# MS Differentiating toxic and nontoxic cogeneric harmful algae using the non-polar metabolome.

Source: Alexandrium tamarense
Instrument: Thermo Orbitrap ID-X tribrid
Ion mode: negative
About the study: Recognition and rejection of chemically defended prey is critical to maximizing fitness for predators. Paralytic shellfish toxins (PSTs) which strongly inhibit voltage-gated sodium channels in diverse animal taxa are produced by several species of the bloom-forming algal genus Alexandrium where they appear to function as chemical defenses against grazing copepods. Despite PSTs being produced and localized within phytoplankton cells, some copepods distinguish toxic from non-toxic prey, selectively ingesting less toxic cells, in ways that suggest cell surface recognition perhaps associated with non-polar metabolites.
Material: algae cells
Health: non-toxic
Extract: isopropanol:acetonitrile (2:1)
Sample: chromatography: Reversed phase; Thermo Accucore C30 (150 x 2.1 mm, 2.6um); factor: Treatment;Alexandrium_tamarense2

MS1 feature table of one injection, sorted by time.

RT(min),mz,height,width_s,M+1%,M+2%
6.44,843.672,1.5e5,11,63,-
6.44,1069.757,1.2e5,8,-,-
6.45,859.667,6.0e5,3,58,16
6.45,1210.006,4.7e5,2,67,-
6.45,722.594,4.6e5,3,52,-
6.45,719.532,3.6e5,3,43,-
6.45,1407.879,3.2e5,3,79,35
6.45,725.499,3.0e5,4,41,-
6.45,647.634,2.7e5,14,-,-
6.45,691.661,2.4e5,11,42,-
6.45,1236.005,1.9e5,2,-,-
6.45,762.706,1.6e5,8,-,-
6.45,749.703,1.6e5,10,-,-
6.45,777.734,1.6e5,3,48,-
6.45,899.678,1.5e5,3,-,-
6.45,867.672,1.4e5,4,72,-
6.46,613.504,5.1e5,3,35,-
6.46,823.646,3.6e5,4,52,-
6.46,943.688,3.1e5,7,46,-
6.46,1077.756,1.9e5,8,-,-
6.46,1307.847,1.7e5,3,65,-
6.46,975.682,1.5e5,4,64,-
6.46,969.704,1.4e5,9,70,-
6.46,1000.698,1.4e5,17,-,-
6.46,567.499,1.3e5,2,-,-
6.47,719.583,7.2e5,4,45,10
6.47,1236.021,3.2e5,3,77,-
6.47,1047.715,3.0e5,4,71,44
6.47,849.662,2.6e5,4,69,-
6.47,973.666,2.3e5,4,60,-
6.47,1262.020,2.2e5,2,61,-
6.47,747.724,2.2e5,4,-,-
6.47,629.491,2.0e5,3,43,-
6.47,1208.028,1.7e5,2,53,-
6.47,946.707,1.6e5,8,-,-
6.47,174.956,1.5e5,7,-,-
6.47,746.712,1.4e5,11,52,-
6.47,481.463,1.4e5,10,-,-
6.47,709.562,1.2e5,6,-,-
6.48,895.704,1.9e5,7,63,-
6.48,923.662,1.4e5,6,79,-
6.48,985.699,1.4e5,8,-,-
6.48,1127.741,1.4e5,3,94,-
6.48,747.687,1.4e5,15,64,-
6.48,648.638,1.2e5,17,-,-
6.48,751.515,2.9e5,7,57,-
6.48,761.703,2.2e5,16,-,-
6.48,713.528,1.9e5,4,38,-
6.48,947.662,1.6e5,6,64,-
6.48,1149.729,1.3e5,4,80,-
6.48,1078.760,1.2e5,9,-,-
6.49,825.662,5.7e5,7,-,-
6.49,869.688,4.8e5,8,57,16
6.49,825.640,3.8e5,3,47,-
6.49,1234.044,3.3e5,3,104,42
6.49,1262.037,3.2e5,4,66,31
6.49,851.677,3.0e5,6,61,-
6.49,949.678,3.0e5,4,64,-
6.49,743.677,2.9e5,4,41,-
6.49,919.688,2.6e5,7,-,-
6.49,248.961,2.4e5,4,-,-
6.49,745.599,2.3e5,4,54,-
6.49,755.539,2.1e5,3,57,31
6.49,983.540,2.0e5,3,-,-
6.49,619.567,1.7e5,10,-,-
6.49,543.504,1.7e5,4,-,-
6.49,551.542,1.4e5,13,-,-
6.49,1381.863,1.3e5,3,70,-
6.49,876.626,1.3e5,3,-,-
6.50,705.677,7.6e5,15,53,15
6.50,1288.036,2.4e5,4,98,65
6.50,945.704,2.4e5,8,-,-
6.50,973.678,2.2e5,7,59,-
6.50,467.448,1.6e5,7,-,-
6.50,1148.055,1.3e5,3,71,-
6.51,809.575,5.0e5,5,56,18
6.51,665.536,2.0e5,3,-,-
6.51,779.616,1.7e5,3,-,-
6.51,808.578,1.5e5,6,-,-
6.51,993.704,1.4e5,7,66,-
6.51,959.684,1.3e5,7,-,-
6.51,995.720,1.3e5,9,-,-
6.52,951.709,7.6e5,6,69,25
6.52,801.662,7.6e5,4,52,18
6.52,799.646,5.3e5,9,48,-
6.52,988.493,4.0e5,4,-,-
6.52,877.608,3.7e5,5,58,-
6.52,947.720,3.0e5,4,45,-
6.52,723.578,2.5e5,4,-,-
6.52,920.692,1.7e5,8,-,-
6.52,721.599,1.7e5,4,-,-
6.52,955.545,1.5e5,2,-,-
6.52,819.745,1.5e5,13,-,-
6.52,937.699,1.4e5,4,62,-
6.52,1029.741,1.2e5,4,69,-
6.52,1482.897,1.2e5,3,-,-
6.53,709.543,7.3e5,3,42,-
6.53,791.583,4.7e5,3,58,18
6.53,921.704,2.4e5,6,66,-
6.53,911.698,2.3e5,3,48,-
6.53,623.573,2.2e5,3,46,-
6.53,1099.713,2.2e5,3,77,-
6.53,715.573,1.7e5,4,-,-
6.53,971.720,1.4e5,4,45,-
6.53,1063.702,1.4e5,6,58,-
6.53,689.536,1.3e5,3,-,-
6.53,789.734,1.3e5,18,-,-
6.53,927.710,1.3e5,4,91,-
6.54,961.638,6.8e5,3,60,27
6.54,885.683,4.1e5,3,61,-
6.54,835.590,2.8e5,3,-,-
6.54,907.602,2.6e5,4,-,-
6.54,908.605,2.4e5,3,43,-
6.54,708.547,2.2e5,3,-,-
6.54,960.641,2.1e5,3,-,-
6.54,549.527,2.1e5,6,-,-
6.54,563.540,2.0e5,9,37,-
6.54,1013.686,1.9e5,9,68,-
6.54,829.620,1.9e5,4,45,-
6.54,769.580,1.5e5,4,-,-
6.54,1791.267,1.4e5,2,-,-
6.54,1084.729,1.4e5,4,88,-
6.54,593.551,1.3e5,17,-,-
6.54,805.729,1.2e5,11,-,-
6.55,1396.350,5.0e5,3,98,77
6.55,733.543,4.6e5,4,58,-
6.55,1395.348,3.5e5,3,-,-
6.55,719.532,2.9e5,3,-,-
6.55,1469.928,2.3e5,3,73,44
6.55,803.750,2.3e5,20,-,-
6.55,745.708,2.2e5,12,-,-
6.55,1022.499,1.7e5,4,-,-
6.55,732.547,1.4e5,3,-,-
6.55,1005.741,1.4e5,4,57,-
6.55,1349.819,1.3e5,4,93,-
6.56,605.551,3.3e5,4,49,-
6.56,763.719,2.4e5,8,51,-
6.56,876.380,1.8e5,3,-,-
6.56,757.693,1.7e5,3,-,-
6.57,299.099,4.4e5,12,-,-
6.57,733.708,2.7e5,18,63,-
6.57,345.104,2.5e5,13,-,-
6.57,170.833,2.3e5,8,-,-
6.57,667.878,2.0e5,5,94,-
6.57,173.435,1.3e5,17,-,-
6.57,1005.693,1.2e5,3,-,-
6.58,1358.748,3.4e5,5,68,31
6.58,944.467,1.5e5,4,-,-
6.59,777.734,1.8e5,10,51,-
6.60,997.699,2.1e5,4,74,-
6.61,1123.747,2.8e5,4,75,-
6.61,763.609,2.6e5,2,44,-
6.61,1071.715,2.6e5,4,70,-
6.61,1359.878,1.8e5,4,65,27
6.61,1205.896,1.8e5,3,72,-
6.61,1324.766,1.3e5,3,47,-
6.61,391.001,1.3e5,9,-,-
6.62,930.705,6.8e5,3,57,19
6.62,866.339,6.3e5,2,46,-
6.62,1063.449,6.0e5,4,66,23
6.62,1061.451,4.7e5,3,71,-
6.62,1025.587,3.7e5,6,73,28
6.62,737.594,2.8e5,3,59,-
6.62,999.694,2.4e5,8,-,-
6.62,771.651,1.5e5,2,-,-
6.62,1025.697,1.3e5,3,56,-
6.62,1088.754,1.3e5,3,-,-
6.62,845.688,1.2e5,4,60,-
6.63,761.594,2.6e5,3,-,-
6.63,168.836,1.7e5,7,-,-
6.63,923.720,1.6e5,3,47,-
6.63,172.830,1.3e5,8,-,-
6.63,159.975,1.2e5,3,-,-
6.64,897.539,6.4e5,3,70,27
6.64,1005.597,2.9e5,3,100,-
6.64,1359.891,2.8e5,3,42,-
6.64,1372.763,2.6e5,3,84,-
6.64,953.713,2.4e5,3,55,-
6.64,927.697,2.4e5,3,62,-
6.64,1169.919,1.8e5,3,52,-
6.64,1149.762,1.6e5,3,85,38
6.64,1033.724,1.6e5,3,62,-
6.65,851.677,4.6e5,5,66,17
6.65,674.886,2.5e5,3,79,-
6.65,695.547,2.3e5,3,56,-
6.65,898.691,2.0e5,3,47,-
6.65,804.754,1.4e5,22,47,-
6.66,704.583,6.4e5,3,40,10
6.66,1125.762,5.0e5,3,80,34
6.66,1073.731,4.7e5,3,72,-
6.66,777.662,3.0e5,3,42,-
6.66,987.715,1.2e5,5,-,-
6.67,1078.710,4.9e5,4,71,17
6.67,1079.715,2.5e5,4,32,-
6.67,197.808,1.8e5,4,-,-
6.67,1039.702,1.7e5,5,79,-
6.67,1029.537,1.3e5,3,57,-
6.68,1143.701,6.2e5,4,83,25
6.68,989.731,1.6e5,3,65,-
6.69,1039.747,2.5e5,3,92,-
6.69,719.692,2.4e5,17,66,-
6.70,799.646,6.9e5,5,54,14
6.70,1469.368,2.5e5,3,143,-
6.70,231.932,2.0e5,11,-,-
6.70,877.693,1.9e5,7,78,-
6.70,924.707,1.6e5,3,63,-
6.70,903.709,1.4e5,7,59,-
6.70,1357.876,1.2e5,3,85,-
6.71,973.735,1.4e5,6,78,-
6.72,1483.944,7.3e5,3,122,55
6.72,1359.879,4.7e5,3,70,37
6.72,1987.434,1.6e5,3,151,73
6.72,724.610,2.3e5,4,51,-
6.73,1270.824,3.8e5,4,74,42
6.73,946.692,2.6e5,4,71,28
6.73,975.694,1.4e5,6,60,-
6.74,1045.805,4.8e5,4,71,26
6.74,997.735,1.2e5,8,68,-
6.75,1001.697,4.3e5,3,71,-
6.75,856.689,3.7e5,4,62,18
6.75,1103.744,2.6e5,3,93,-
6.75,903.636,2.1e5,4,48,-
6.76,901.549,3.8e5,4,71,22
6.76,1045.532,3.1e5,3,65,34
6.77,1409.895,6.5e5,3,79,47
6.77,720.371,2.5e5,3,38,-
6.77,1071.821,1.5e5,4,49,-
6.78,887.699,4.2e5,3,60,18
6.78,861.683,3.4e5,3,54,-
6.78,1543.386,2.5e5,3,-,-
6.78,527.448,2.0e5,4,36,-
6.78,785.575,2.0e5,4,-,-
6.78,912.707,1.2e5,3,39,-
6.79,1544.387,3.9e5,3,89,86
6.79,1101.762,1.4e5,3,82,-
6.80,1309.863,3.4e5,3,78,34
6.80,905.640,2.5e5,4,58,-
6.80,1281.832,2.4e5,3,81,41
6.80,1033.724,2.0e5,3,66,-
6.80,959.739,1.4e5,2,-,-
6.81,231.932,2.7e5,12,-,-
6.82,965.730,1.3e5,5,73,-
6.82,944.741,1.3e5,3,-,-
6.83,1193.750,3.9e5,3,68,29
6.83,689.682,2.8e5,10,43,-
6.83,955.740,2.8e5,4,68,-
6.83,856.712,1.7e5,4,-,-
6.83,817.766,1.3e5,9,67,-
6.83,791.750,1.3e5,9,-,-
6.83,693.615,1.2e5,4,-,-
6.84,827.677,7.0e5,9,66,-
6.84,1005.756,5.5e5,4,83,31
6.84,977.710,3.4e5,6,75,-
6.84,775.755,2.5e5,11,56,-
6.84,1001.710,1.9e5,6,-,-
6.84,819.781,1.7e5,7,61,-
6.84,607.603,1.5e5,8,43,-
6.84,933.683,1.5e5,4,64,-
6.84,643.532,1.5e5,3,35,-
6.84,1045.629,1.5e5,3,66,-
6.84,593.587,1.5e5,4,44,-
6.84,738.626,1.4e5,4,-,-
6.84,991.746,1.4e5,3,80,-
6.84,999.750,1.3e5,4,-,-
6.84,1051.746,7.7e5,3,75,21
6.84,684.547,5.6e5,3,-,-
6.84,293.176,3.2e5,52,-,-
6.84,957.683,2.6e5,4,56,-
6.84,701.549,2.3e5,3,40,31
6.84,641.536,1.4e5,3,-,-
6.84,861.792,1.2e5,12,77,-
6.85,1045.532,6.5e5,3,65,34
6.85,1183.768,4.4e5,3,88,44
6.85,711.559,2.1e5,3,40,-
6.85,789.771,2.1e5,8,-,-
6.85,1349.826,2.0e5,3,103,-
6.85,805.766,1.8e5,9,-,-
6.85,831.781,1.5e5,8,-,-
6.85,914.731,1.3e5,3,72,-
6.86,1027.725,5.2e5,8,74,-
6.86,845.797,2.6e5,7,51,15
6.86,607.578,2.5e5,3,-,-
6.86,787.755,1.9e5,8,50,-
6.86,1196.842,1.5e5,4,81,40
6.87,747.724,7.0e5,9,52,-
6.87,1171.732,3.7e5,4,80,38
6.87,1617.405,2.2e5,3,143,-
6.87,1177.794,2.1e5,4,88,33
6.88,1222.858,4.7e5,4,77,32
6.88,906.728,4.5e5,5,31,-
6.88,1128.781,3.9e5,3,-,-
6.88,926.723,3.2e5,4,61,20
6.88,1335.879,2.6e5,4,86,-
6.88,173.436,1.3e5,3,-,-
6.91,1077.762,3.0e5,4,85,27
6.91,805.693,2.4e5,4,50,-
6.91,1053.741,1.6e5,7,-,-
6.92,905.725,6.1e5,5,-,-
6.92,1210.858,2.9e5,3,67,29
6.92,1029.730,2.0e5,8,49,-
6.92,952.738,1.3e5,4,60,-
6.92,1051.834,1.3e5,7,75,-
6.93,1417.933,1.7e5,9,89,40
6.93,859.751,1.7e5,3,73,-
6.93,1012.761,1.3e5,3,72,-
6.94,1031.744,2.9e5,3,67,-
6.94,761.739,1.8e5,13,62,29
6.94,1073.836,1.7e5,4,71,-
6.94,1222.909,1.6e5,4,96,42
6.94,697.579,1.5e5,4,51,-
6.94,827.677,1.4e5,4,-,-
6.94,1277.775,1.3e5,5,76,55
6.95,894.370,5.7e5,3,44,-
6.95,158.975,5.6e5,4,-,-
6.95,1236.873,5.6e5,3,68,30
6.95,959.699,2.7e5,7,91,26
6.95,345.104,2.6e5,55,-,-
6.95,885.767,1.6e5,4,67,-
6.95,869.559,1.3e5,4,51,-
6.95,1691.426,1.2e5,3,130,-
6.96,1080.822,1.8e5,4,76,22
6.96,953.709,1.5e5,7,59,-
6.96,1054.806,1.5e5,4,-,-
6.97,985.714,3.1e5,6,76,26
6.97,1052.791,1.5e5,7,-,-
6.98,1003.746,1.2e5,4,59,-
6.99,1262.940,1.4e5,3,102,54
6.99,752.641,1.3e5,3,-,-
7.00,1040.791,6.5e5,3,60,27
7.00,731.729,1.7e5,11,-,-
7.00,1014.775,1.6e5,3,70,-
7.00,1036.783,1.5e5,3,74,-
7.01,944.735,4.9e5,4,67,21
7.01,1537.901,4.0e5,4,105,58
7.01,1765.443,1.2e5,3,137,-
7.01,768.446,1.2e5,3,104,-
7.02,1377.857,2.3e5,3,90,40
7.02,993.762,1.5e5,3,67,-
7.02,1315.865,1.3e5,3,103,46
7.03,1121.750,3.6e5,3,74,29
7.04,945.683,3.8e5,3,49,17
7.04,1094.838,2.3e5,4,74,-
7.04,748.403,1.8e5,3,40,-
7.05,1185.784,2.8e5,3,90,44
7.05,831.709,1.6e5,4,55,-
7.05,1379.896,1.3e5,4,115,53
7.05,1011.730,1.2e5,8,-,-
7.06,1131.776,1.4e5,3,78,30
7.07,1106.797,1.9e5,3,33,-
7.07,1105.793,1.6e5,4,-,-
7.07,924.730,1.4e5,4,62,-
7.08,1028.791,4.1e5,4,74,21
7.08,1840.462,1.5e5,3,113,99
7.08,759.760,4.4e5,9,52,-
7.08,1111.768,3.1e5,3,62,23
7.08,1231.840,1.6e5,4,93,39
7.08,1342.884,1.2e5,3,-,-
7.09,958.751,2.7e5,4,76,26
7.09,1057.760,1.2e5,3,81,-
7.10,1108.854,1.6e5,3,-,-
7.11,1034.789,4.2e5,7,68,24
7.12,713.574,7.8e5,3,41,9
7.12,933.756,7.3e5,4,64,22
7.12,789.771,3.2e5,13,53,-
7.12,712.578,1.7e5,3,-,-
7.13,926.746,2.5e5,3,58,22
7.13,609.594,2.0e5,4,52,-
7.13,881.724,1.8e5,4,73,-
7.14,887.783,1.9e5,4,78,25
7.14,957.725,1.2e5,3,64,-
7.15,945.739,1.8e5,4,29,-
7.16,1060.768,4.0e5,4,67,28
7.16,913.799,1.7e5,4,61,-
7.16,1148.810,1.3e5,8,75,43
7.17,944.735,1.9e5,4,-,-
7.18,1565.932,3.3e5,3,98,58
7.20,981.741,1.9e5,7,86,-
7.20,1343.896,1.9e5,3,75,44
7.21,1457.943,1.4e5,3,104,57
7.22,922.402,3.5e5,4,43,-
7.22,158.975,3.0e5,4,-,-
7.22,1108.854,2.2e5,4,70,-
7.23,1465.900,1.5e5,3,106,51
7.24,958.751,1.6e5,3,76,23
7.25,928.762,1.4e5,4,58,-
7.26,248.961,2.8e5,7,-,-
7.27,780.673,1.4e5,3,46,-
7.28,1624.151,2.4e5,3,96,56
7.28,1056.822,1.4e5,4,82,37
7.29,1113.784,2.7e5,4,77,33
7.29,749.678,1.7e5,4,51,-
7.30,1082.838,3.2e5,9,63,29
7.30,978.777,1.4e5,3,61,-
7.33,801.807,2.6e5,4,50,19
7.34,1371.056,1.2e5,4,91,44
7.36,878.746,1.5e5,4,59,-
7.36,841.637,1.2e5,4,55,-
7.37,1096.853,2.2e5,4,71,25
7.40,1011.773,1.9e5,3,62,28
7.40,1523.054,1.8e5,4,74,37
